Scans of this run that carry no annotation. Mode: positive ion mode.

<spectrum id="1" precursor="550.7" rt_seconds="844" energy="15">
<mz>87.1 165.1 190.4 200.9 244.2 255.1 264.2 267.1 298.4 299.1 299.4 341.0 399.2 427.1 474.0 522.4 537.1 550.7</mz>
<intensity>1 1 2 1 1 1 1 2 8 1 3 2 1 1 2 2 1 100</intensity>
</spectrum>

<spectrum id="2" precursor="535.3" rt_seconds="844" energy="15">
<mz>179.0 180.0 181.0 193.0 194.0 195.0 196.0 239.0 253.0 254.0 255.1 256.1 257.1 271.0 281.1 297.1 298.1 415.2</mz>
<intensity>83 12 10 6 3 11 4 3 60 15 100 28 13 5 3 25 6 4</intensity>
</spectrum>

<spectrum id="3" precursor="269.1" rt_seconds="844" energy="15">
<mz>153.1 165.1 174.2 184.0 185.1 197.1 212.0 213.1 225.1 226.1 239.1 240.1 240.1 241.1 242.1 243.1 254.1 269.1</mz>
<intensity>6 5 5 37 14 28 6 69 26 16 10 12 10 88 11 7 6 100</intensity>
</spectrum>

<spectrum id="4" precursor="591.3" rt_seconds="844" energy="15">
<mz>67.1 251.1 282.0 295.2 310.3 310.3 365.1 378.3 385.3 502.2 575.1 576.2 591.3 591.3 591.3 591.3 591.4 591.5</mz>
<intensity>15 27 12 12 39 13 17 17 12 14 73 20 100 64 15 14 15 12</intensity>
</spectrum>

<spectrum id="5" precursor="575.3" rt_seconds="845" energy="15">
<mz>78.0 105.1 247.2 255.3 310.1 403.4 413.3 427.3 515.4 527.9 532.4 545.3 559.3 575.1 575.3 575.3 575.4 575.4</mz>
<intensity>2 1 3 2 2 1 2 2 2 2 2 3 1 5 2 100 2 2</intensity>
</spectrum>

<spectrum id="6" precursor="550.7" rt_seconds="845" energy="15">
<mz>192.1 202.1 219.2 225.1 227.2 298.4 299.4 365.3 369.7 381.2 385.3 415.3 488.0 550.4 550.5 550.6 550.7 550.7</mz>
<intensity>2 1 1 1 4 9 2 1 2 1 2 2 2 3 2 1 100 1</intensity>
</spectrum>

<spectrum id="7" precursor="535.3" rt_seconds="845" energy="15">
<mz>177.0 179.0 180.0 180.0 181.0 193.0 193.0 195.0 253.0 254.0 255.1 256.1 257.1 271.1 273.1 297.1 298.1 535.3</mz>
<intensity>2 91 7 12 11 4 4 9 63 21 100 21 15 4 3 29 9 3</intensity>
</spectrum>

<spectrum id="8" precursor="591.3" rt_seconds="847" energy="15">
<mz>111.1 179.1 305.2 310.3 310.4 383.3 441.4 456.4 503.7 524.3 551.4 556.4 575.1 576.2 591.1 591.2 591.3 591.5</mz>
<intensity>16 13 18 12 21 13 14 18 12 11 14 18 100 29 15 12 78 13</intensity>
</spectrum>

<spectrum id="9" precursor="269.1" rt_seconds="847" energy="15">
<mz>123.1 152.1 165.1 181.3 184.0 185.1 196.0 196.1 197.1 198.1 213.1 225.1 226.1 240.1 241.1 253.1 254.1 269.1</mz>
<intensity>8 5 6 6 41 6 9 8 21 9 70 39 8 9 70 18 5 100</intensity>
</spectrum>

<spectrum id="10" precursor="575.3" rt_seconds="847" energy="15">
<mz>77.0 173.1 192.2 246.2 283.3 348.1 348.7 399.3 416.9 445.4 448.6 481.1 491.8 575.1 575.2 575.2 575.3 575.4</mz>
<intensity>7 2 3 2 3 3 3 2 4 4 3 3 3 3 14 3 100 2</intensity>
</spectrum>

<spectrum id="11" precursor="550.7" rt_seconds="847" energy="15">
<mz>201.1 227.2 230.0 241.1 284.1 298.4 313.1 322.2 343.9 359.1 361.2 412.2 419.4 460.2 480.4 513.6 550.4 550.7</mz>
<intensity>1 2 1 1 2 7 2 1 2 3 2 2 1 2 4 1 1 100</intensity>
</spectrum>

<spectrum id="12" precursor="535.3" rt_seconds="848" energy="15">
<mz>179.0 180.0 181.0 195.0 196.0 239.0 253.0 254.0 255.1 256.1 257.0 257.1 271.0 273.1 281.1 295.1 297.1 298.1</mz>
<intensity>67 10 7 9 6 4 64 19 100 23 10 7 11 5 6 5 29 8</intensity>
</spectrum>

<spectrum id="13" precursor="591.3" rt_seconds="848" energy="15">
<mz>84.1 111.1 131.1 310.3 327.4 388.4 396.9 422.4 482.2 522.0 575.1 575.2 575.6 576.1 577.2 591.3 591.4 591.5</mz>
<intensity>20 16 20 13 21 14 14 32 16 13 61 60 21 27 20 100 26 31</intensity>
</spectrum>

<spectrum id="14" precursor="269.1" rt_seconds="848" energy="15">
<mz>153.1 165.1 184.0 185.1 193.1 197.1 212.0 213.1 214.1 225.1 226.1 238.1 239.1 240.1 241.1 242.1 253.1 269.1</mz>
<intensity>8 7 24 11 10 24 12 50 10 53 20 10 17 10 100 14 10 99</intensity>
</spectrum>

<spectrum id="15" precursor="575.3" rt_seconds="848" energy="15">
<mz>95.1 153.1 210.2 221.1 239.1 290.1 296.3 307.1 316.8 416.3 420.1 423.3 448.8 535.3 575.1 575.2 575.3 575.4</mz>
<intensity>4 2 2 3 3 3 3 2 2 2 2 2 2 4 7 6 100 5</intensity>
</spectrum>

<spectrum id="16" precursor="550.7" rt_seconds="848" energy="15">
<mz>91.1 95.1 105.1 118.1 149.1 179.0 227.1 269.8 298.4 327.3 348.1 384.3 415.2 440.2 469.9 485.4 550.3 550.7</mz>
<intensity>1 1 1 2 2 3 2 2 7 1 2 2 2 2 2 4 2 100</intensity>
</spectrum>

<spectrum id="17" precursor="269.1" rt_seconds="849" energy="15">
<mz>165.1 184.0 197.1 198.1 212.0 213.1 213.1 214.1 223.1 225.1 226.1 239.1 239.1 240.1 241.1 241.1 253.1 269.1</mz>
<intensity>16 61 27 11 13 93 40 37 12 55 15 14 21 15 25 100 14 100</intensity>
</spectrum>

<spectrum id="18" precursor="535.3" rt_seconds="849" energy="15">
<mz>119.1 179.0 180.0 181.0 193.0 195.0 253.0 254.0 255.1 256.1 257.0 257.1 281.1 297.1 298.1 299.1 415.2 535.4</mz>
<intensity>9 69 7 10 7 14 46 8 100 22 14 5 6 20 12 6 6 5</intensity>
</spectrum>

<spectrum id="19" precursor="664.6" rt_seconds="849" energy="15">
<mz>87.1 96.4 115.1 115.1 135.0 137.0 171.1 177.1 181.1 187.1 199.2 215.1 283.3 380.9 382.3 401.4 533.5 664.6</mz>
<intensity>11 9 9 12 10 11 10 10 7 7 7 14 7 9 9 8 7 100</intensity>
</spectrum>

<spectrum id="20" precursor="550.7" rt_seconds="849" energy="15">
<mz>68.9 95.1 181.0 194.0 197.0 227.1 297.1 298.4 312.1 313.2 368.6 381.3 477.3 497.2 550.4 550.6 550.7 550.9</mz>
<intensity>2 3 2 2 2 2 2 9 3 2 2 3 2 2 2 2 100 2</intensity>
</spectrum>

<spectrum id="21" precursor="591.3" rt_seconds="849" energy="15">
<mz>68.0 133.1 220.1 253.1 308.2 333.7 339.8 407.0 430.6 519.8 575.1 576.1 577.2 591.3 591.3 591.3 591.3 591.4</mz>
<intensity>7 7 8 7 9 6 6 8 8 6 100 55 6 17 15 8 8 19</intensity>
</spectrum>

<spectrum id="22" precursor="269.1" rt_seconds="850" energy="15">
<mz>93.1 152.1 165.1 166.1 184.0 185.1 196.0 197.1 213.1 214.1 225.1 226.1 239.1 240.1 241.1 242.1 253.1 269.1</mz>
<intensity>7 9 11 10 50 16 11 30 58 15 44 15 7 18 88 18 13 100</intensity>
</spectrum>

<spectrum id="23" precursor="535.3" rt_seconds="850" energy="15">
<mz>147.1 179.0 180.0 181.0 193.0 253.0 254.0 254.0 255.1 256.1 257.0 271.1 281.1 297.1 363.8 374.1 506.2 535.4</mz>
<intensity>6 83 8 10 7 69 7 13 100 14 7 6 24 41 11 6 7 9</intensity>
</spectrum>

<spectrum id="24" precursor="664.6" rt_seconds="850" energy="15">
<mz>115.1 121.0 149.1 177.1 193.1 199.2 215.1 215.1 227.2 291.2 311.3 401.4 429.4 532.5 533.5 552.4 664.5 664.6</mz>
<intensity>8 6 11 15 6 11 15 6 6 6 9 5 7 10 8 5 12 100</intensity>
</spectrum>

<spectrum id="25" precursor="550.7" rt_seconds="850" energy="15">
<mz>124.3 149.1 171.1 179.0 255.2 256.3 274.0 278.2 295.3 298.4 299.4 333.2 362.1 415.5 432.4 494.7 534.7 550.7</mz>
<intensity>1 2 2 2 3 2 1 2 2 12 2 2 2 2 2 2 1 100</intensity>
</spectrum>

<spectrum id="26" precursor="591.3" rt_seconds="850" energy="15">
<mz>101.1 228.2 315.2 387.1 446.6 461.4 481.1 561.9 575.1 575.2 576.1 591.3 591.4 591.4 591.4 591.5 591.5 591.6</mz>
<intensity>12 10 14 11 13 9 11 13 100 28 36 41 10 26 10 10 17 10</intensity>
</spectrum>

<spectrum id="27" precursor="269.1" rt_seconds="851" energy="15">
<mz>184.0 185.1 197.1 197.1 198.1 211.1 213.1 214.1 215.1 225.1 226.1 238.1 239.1 241.1 242.1 243.1 254.1 269.1</mz>
<intensity>32 9 14 29 7 7 43 5 6 28 9 5 6 66 7 6 6 100</intensity>
</spectrum>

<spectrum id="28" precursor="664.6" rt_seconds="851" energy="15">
<mz>115.1 143.1 149.1 199.2 215.1 227.2 311.3 358.4 385.9 396.0 401.4 408.8 495.3 496.3 532.5 664.5 664.5 664.6</mz>
<intensity>27 12 15 11 20 13 9 10 9 11 10 11 11 10 15 9 22 100</intensity>
</spectrum>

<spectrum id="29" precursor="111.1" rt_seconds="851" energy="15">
<mz>57.8 68.1 70.7 86.7 94.9 109.4 111.1</mz>
<intensity>11 36 63 14 11 33 100</intensity>
</spectrum>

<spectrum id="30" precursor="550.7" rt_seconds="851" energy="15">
<mz>132.1 133.0 143.7 171.2 198.2 225.2 254.0 283.3 298.4 298.4 378.7 418.1 489.3 496.3 550.3 550.5 550.5 550.7</mz>
<intensity>2 3 2 4 2 3 2 2 2 4 2 4 2 2 2 3 2 100</intensity>
</spectrum>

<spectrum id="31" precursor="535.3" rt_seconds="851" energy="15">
<mz>179.0 180.0 181.0 193.0 253.0 254.0 255.1 256.0 257.1 257.1 271.1 281.1 297.1 342.1 417.1 455.2 535.2 535.4</mz>
<intensity>97 46 15 30 26 16 100 13 19 14 17 19 39 15 12 17 14 17</intensity>
</spectrum>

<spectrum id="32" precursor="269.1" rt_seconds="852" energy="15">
<mz>165.1 184.0 197.1 211.1 212.0 213.1 214.1 225.1 226.1 226.1 239.1 240.1 240.1 241.1 242.1 243.1 269.1 269.1</mz>
<intensity>8 39 30 12 18 66 18 36 16 13 16 11 11 100 20 9 57 17</intensity>
</spectrum>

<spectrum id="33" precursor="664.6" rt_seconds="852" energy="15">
<mz>147.0 149.1 171.1 171.2 177.1 177.1 187.1 215.1 227.2 228.2 283.3 400.4 514.4 532.5 634.7 664.5 664.6 664.6</mz>
<intensity>8 15 7 16 16 7 14 39 21 14 8 9 11 11 7 11 100 16</intensity>
</spectrum>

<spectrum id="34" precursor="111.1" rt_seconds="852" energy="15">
<mz>99.0 102.8 111.1</mz>
<intensity>36 80 100</intensity>
</spectrum>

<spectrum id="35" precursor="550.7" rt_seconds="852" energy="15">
<mz>89.1 144.1 171.2 177.0 190.7 195.1 227.2 227.2 255.1 256.1 263.2 298.4 298.4 308.4 513.6 550.6 550.7 550.7</mz>
<intensity>2 2 4 3 2 1 1 2 3 1 1 5 2 2 2 2 100 3</intensity>
</spectrum>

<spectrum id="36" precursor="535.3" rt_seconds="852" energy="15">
<mz>179.0 193.0 195.0 205.2 211.0 253.0 255.1 255.7 257.1 281.1 297.1 297.1 329.3 355.2 405.3 476.6 535.2 535.4</mz>
<intensity>100 26 28 11 12 48 82 13 15 42 31 12 14 12 11 18 17 22</intensity>
</spectrum>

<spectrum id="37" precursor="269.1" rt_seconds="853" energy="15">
<mz>67.7 152.1 165.1 165.3 184.0 185.1 197.1 213.1 214.1 215.1 225.1 226.1 239.1 240.1 241.1 242.1 256.0 269.1</mz>
<intensity>6 6 10 9 33 8 49 65 12 6 26 17 18 10 55 9 7 100</intensity>
</spectrum>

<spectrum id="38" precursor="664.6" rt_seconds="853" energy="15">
<mz>87.1 115.1 121.0 135.0 187.1 199.2 215.1 227.2 283.3 322.2 325.3 358.2 495.3 496.3 532.5 664.5 664.6 664.6</mz>
<intensity>14 17 15 16 16 21 42 9 12 12 13 9 10 11 16 16 100 10</intensity>
</spectrum>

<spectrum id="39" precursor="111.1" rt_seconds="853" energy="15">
<mz>57.5 96.5 101.7 102.3 103.7</mz>
<intensity>100 84 72 40 38</intensity>
</spectrum>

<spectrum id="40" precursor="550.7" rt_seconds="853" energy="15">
<mz>171.1 179.0 226.1 281.1 282.6 298.4 350.3 373.2 419.3 452.2 471.1 489.4 494.4 496.3 532.0 535.3 550.4 550.7</mz>
<intensity>2 2 2 3 7 10 2 4 3 2 2 2 2 2 4 2 2 100</intensity>
</spectrum>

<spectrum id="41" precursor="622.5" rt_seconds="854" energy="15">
<mz>129.1 175.1 227.2 249.1 276.2 297.3 341.0 372.5 382.3 400.4 400.4 490.4 491.0 503.4 602.8 607.4 622.5 622.5</mz>
<intensity>19 12 15 24 13 15 18 13 15 42 19 32 12 16 14 14 100 18</intensity>
</spectrum>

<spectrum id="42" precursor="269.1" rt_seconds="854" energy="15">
<mz>103.0 165.1 184.0 186.0 197.1 198.1 213.1 214.1 221.1 225.1 226.1 239.1 240.1 241.1 242.1 243.1 253.1 269.1</mz>
<intensity>6 10 23 4 19 5 48 8 7 22 9 10 10 77 10 6 8 100</intensity>
</spectrum>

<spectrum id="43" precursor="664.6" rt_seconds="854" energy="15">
<mz>163.0 171.1 177.1 178.1 187.1 215.1 216.9 227.2 291.2 370.3 400.4 412.9 532.5 620.4 659.8 664.5 664.5 664.6</mz>
<intensity>5 12 8 5 9 18 5 14 5 5 8 5 17 7 7 10 6 100</intensity>
</spectrum>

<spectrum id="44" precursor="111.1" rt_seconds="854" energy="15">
<mz>52.8</mz>
<intensity>100</intensity>
</spectrum>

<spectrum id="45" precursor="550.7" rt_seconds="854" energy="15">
<mz>184.9 193.1 194.2 227.2 267.2 281.1 296.3 297.1 298.4 302.6 365.1 495.5 516.3 527.1 534.2 535.2 550.6 550.7</mz>
<intensity>3 2 4 3 3 2 2 2 10 2 2 5 3 3 2 3 3 100</intensity>
</spectrum>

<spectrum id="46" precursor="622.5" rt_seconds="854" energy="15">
<mz>95.1 134.0 135.0 149.1 171.2 187.1 199.2 207.0 207.1 227.2 249.1 297.3 353.3 382.4 475.4 490.4 620.1 622.5</mz>
<intensity>13 8 12 15 10 14 9 11 11 11 24 10 9 9 13 15 16 100</intensity>
</spectrum>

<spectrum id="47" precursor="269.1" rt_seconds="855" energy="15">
<mz>124.9 155.0 165.1 184.0 185.0 197.1 213.1 214.1 225.1 226.1 233.4 239.1 240.1 241.1 242.1 254.1 261.6 269.1</mz>
<intensity>8 7 8 42 8 23 76 8 37 21 7 18 9 79 10 10 8 100</intensity>
</spectrum>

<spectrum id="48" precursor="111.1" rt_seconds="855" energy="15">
<mz>50.9 53.3 56.2 69.0 86.0 87.5 96.1 111.1</mz>
<intensity>100 28 79 48 40 38 36 31</intensity>
</spectrum>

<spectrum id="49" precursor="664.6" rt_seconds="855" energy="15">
<mz>87.1 115.1 149.1 171.2 177.1 187.1 250.9 301.2 382.3 383.2 429.4 495.3 529.4 532.5 533.5 664.5 664.5 664.6</mz>
<intensity>10 6 8 10 12 9 5 6 6 5 6 6 6 13 9 6 20 100</intensity>
</spectrum>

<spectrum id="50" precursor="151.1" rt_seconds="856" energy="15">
<mz>69.3 95.1 98.1 103.7 107.3 108.1 110.1 111.1 112.1 126.1 138.1 151.1</mz>
<intensity>30 30 27 26 26 48 35 73 47 23 100 23</intensity>
</spectrum>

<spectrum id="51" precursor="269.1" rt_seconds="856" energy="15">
<mz>184.0 185.1 193.1 197.1 211.1 213.1 214.1 215.1 225.1 225.1 226.1 239.1 240.1 241.1 242.1 243.1 248.4 269.1</mz>
<intensity>43 6 8 33 5 55 16 4 20 4 21 4 6 86 21 4 4 100</intensity>
</spectrum>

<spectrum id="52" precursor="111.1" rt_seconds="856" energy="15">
<mz>61.7 111.1</mz>
<intensity>11 100</intensity>
</spectrum>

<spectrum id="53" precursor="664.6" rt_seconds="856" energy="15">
<mz>87.1 135.0 149.1 171.1 171.2 177.1 187.1 215.1 227.2 311.3 383.2 429.4 450.1 532.5 608.4 664.5 664.5 664.6</mz>
<intensity>8 10 9 14 12 16 9 21 12 9 11 13 8 14 9 14 14 100</intensity>
</spectrum>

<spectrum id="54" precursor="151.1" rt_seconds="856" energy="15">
<mz>67.6 77.0 94.0 96.1 96.1 96.4 97.1 109.1 109.2 112.1 125.3 136.1</mz>
<intensity>17 42 57 100 22 17 31 17 20 44 17 78</intensity>
</spectrum>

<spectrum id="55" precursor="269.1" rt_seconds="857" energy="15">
<mz>145.4 152.1 165.1 178.1 184.0 185.0 197.1 198.1 202.9 212.0 213.1 225.1 226.1 227.1 239.1 241.1 242.1 269.1</mz>
<intensity>7 10 15 7 31 6 27 7 7 10 74 34 16 7 15 64 17 100</intensity>
</spectrum>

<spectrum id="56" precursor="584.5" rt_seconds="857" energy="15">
<mz>78.6 82.1 89.1 133.1 177.1 177.6 194.5 200.2 214.9 268.9 297.2 313.2 317.7 329.3 498.2 567.5 568.5 584.5</mz>
<intensity>81 18 37 24 17 20 25 21 31 26 28 24 27 22 35 100 42 90</intensity>
</spectrum>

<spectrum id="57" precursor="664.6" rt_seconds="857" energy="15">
<mz>123.1 163.0 171.1 171.2 215.1 216.1 227.7 233.1 266.2 280.3 311.3 459.4 532.5 625.4 629.6 664.5 664.6 664.6</mz>
<intensity>8 10 16 8 11 13 8 17 8 10 12 9 16 8 13 8 100 9</intensity>
</spectrum>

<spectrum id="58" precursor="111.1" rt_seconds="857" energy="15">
<mz>72.9 77.3 81.2 94.1 95.5 111.1</mz>
<intensity>23 19 27 100 19 81</intensity>
</spectrum>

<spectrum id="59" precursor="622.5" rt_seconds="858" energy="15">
<mz>119.0 149.1 171.2 177.1 198.0 199.2 227.2 249.1 284.3 297.3 401.1 490.4 532.5 532.5 578.2 610.9 622.4 622.5</mz>
<intensity>19 19 46 29 24 26 27 27 21 31 26 27 22 24 22 28 31 100</intensity>
</spectrum>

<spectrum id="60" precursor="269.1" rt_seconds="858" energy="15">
<mz>152.1 165.1 165.1 175.1 184.0 185.1 193.1 197.1 209.1 211.0 211.1 213.1 225.1 226.1 239.1 241.1 242.1 269.1</mz>
<intensity>8 16 10 7 47 8 8 24 7 7 5 72 38 12 14 100 19 80</intensity>
</spectrum>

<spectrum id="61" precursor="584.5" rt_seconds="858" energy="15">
<mz>65.1 69.1 71.1 133.1 269.2 342.3 397.5 455.9 460.2 473.3 479.4 486.7 567.5 567.5 568.5 569.5 584.5 584.5</mz>
<intensity>22 28 18 46 20 19 60 17 26 27 28 19 41 30 30 24 16 100</intensity>
</spectrum>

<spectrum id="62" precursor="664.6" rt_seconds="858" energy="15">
<mz>107.1 109.0 115.1 149.1 177.1 187.1 215.1 227.2 234.8 311.3 400.3 532.5 596.0 600.7 664.4 664.5 664.6 664.7</mz>
<intensity>6 7 13 17 8 16 7 15 7 19 7 14 11 8 10 9 100 10</intensity>
</spectrum>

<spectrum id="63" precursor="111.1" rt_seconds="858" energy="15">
<mz>66.2 70.1 96.1 111.1</mz>
<intensity>85 46 100 61</intensity>
</spectrum>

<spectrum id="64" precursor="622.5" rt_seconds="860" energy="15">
<mz>121.0 171.1 171.2 193.1 199.2 221.1 269.4 281.1 283.3 323.3 370.3 400.4 533.5 569.6 622.4 622.4 622.5 622.5</mz>
<intensity>32 71 35 33 100 38 44 40 27 35 30 28 33 35 30 44 78 30</intensity>
</spectrum>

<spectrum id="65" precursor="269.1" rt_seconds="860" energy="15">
<mz>114.1 121.1 141.0 144.7 165.1 184.0 185.1 185.1 197.1 213.1 214.1 225.1 225.1 226.1 241.1 242.1 253.1 269.1</mz>
<intensity>9 8 8 8 8 25 8 9 25 35 13 12 17 12 61 17 9 100</intensity>
</spectrum>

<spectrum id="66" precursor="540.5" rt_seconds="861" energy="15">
<mz>65.9 89.1 174.1 177.1 219.1 259.1 299.2 318.4 327.2 349.0 355.3 357.1 383.3 397.3 492.2 523.3 523.5 540.5</mz>
<intensity>30 32 27 23 37 23 33 23 27 21 23 21 26 42 28 26 100 41</intensity>
</spectrum>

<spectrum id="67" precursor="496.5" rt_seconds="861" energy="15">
<mz>71.1 89.1 129.1 133.1 187.2 226.1 238.2 249.1 253.0 270.1 302.4 318.2 476.7 478.3 479.4 480.4 480.4 496.3</mz>
<intensity>44 33 20 20 30 28 24 25 29 22 34 24 26 26 100 30 44 25</intensity>
</spectrum>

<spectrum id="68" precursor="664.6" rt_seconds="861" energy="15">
<mz>87.1 143.1 165.1 171.1 215.1 235.1 291.2 383.2 426.7 440.2 482.7 533.5 551.4 608.4 656.9 664.5 664.6 664.6</mz>
<intensity>10 10 16 11 12 15 12 15 14 13 12 21 11 10 11 19 100 29</intensity>
</spectrum>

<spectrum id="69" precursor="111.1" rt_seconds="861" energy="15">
<mz>53.0 62.7 84.6 97.8 111.1 111.1</mz>
<intensity>34 49 51 98 92 100</intensity>
</spectrum>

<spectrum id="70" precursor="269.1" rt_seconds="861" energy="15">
<mz>139.1 152.1 165.1 184.0 184.1 185.1 197.1 212.0 213.1 225.1 226.1 240.1 240.1 241.1 241.1 242.1 253.1 269.1</mz>
<intensity>13 8 9 15 18 22 32 10 46 48 27 19 9 34 73 14 15 100</intensity>
</spectrum>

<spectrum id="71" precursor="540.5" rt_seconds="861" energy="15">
<mz>85.1 89.1 183.1 199.2 265.5 327.2 327.3 372.9 385.2 397.3 399.2 425.4 500.2 502.4 523.5 524.5 540.3 540.5</mz>
<intensity>26 42 28 71 32 28 29 26 29 73 30 55 25 30 100 30 50 27</intensity>
</spectrum>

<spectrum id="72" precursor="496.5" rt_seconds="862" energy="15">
<mz>89.1 90.1 133.1 177.1 182.1 215.1 243.1 271.3 279.2 283.3 333.2 407.2 459.4 479.4 479.4 481.4 496.4 496.5</mz>
<intensity>80 48 89 39 44 42 31 47 32 29 52 31 33 100 83 49 36 40</intensity>
</spectrum>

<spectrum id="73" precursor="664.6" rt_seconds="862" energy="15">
<mz>147.0 156.0 215.1 216.1 227.2 234.8 311.3 312.3 370.3 429.4 431.4 516.2 532.5 533.5 533.5 664.5 664.5 664.6</mz>
<intensity>9 70 11 7 21 8 9 9 7 23 9 8 10 8 9 8 8 100</intensity>
</spectrum>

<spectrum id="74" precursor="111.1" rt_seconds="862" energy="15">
<mz>59.1 69.2</mz>
<intensity>100 49</intensity>
</spectrum>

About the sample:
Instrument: Waters SYNAPT G2-S
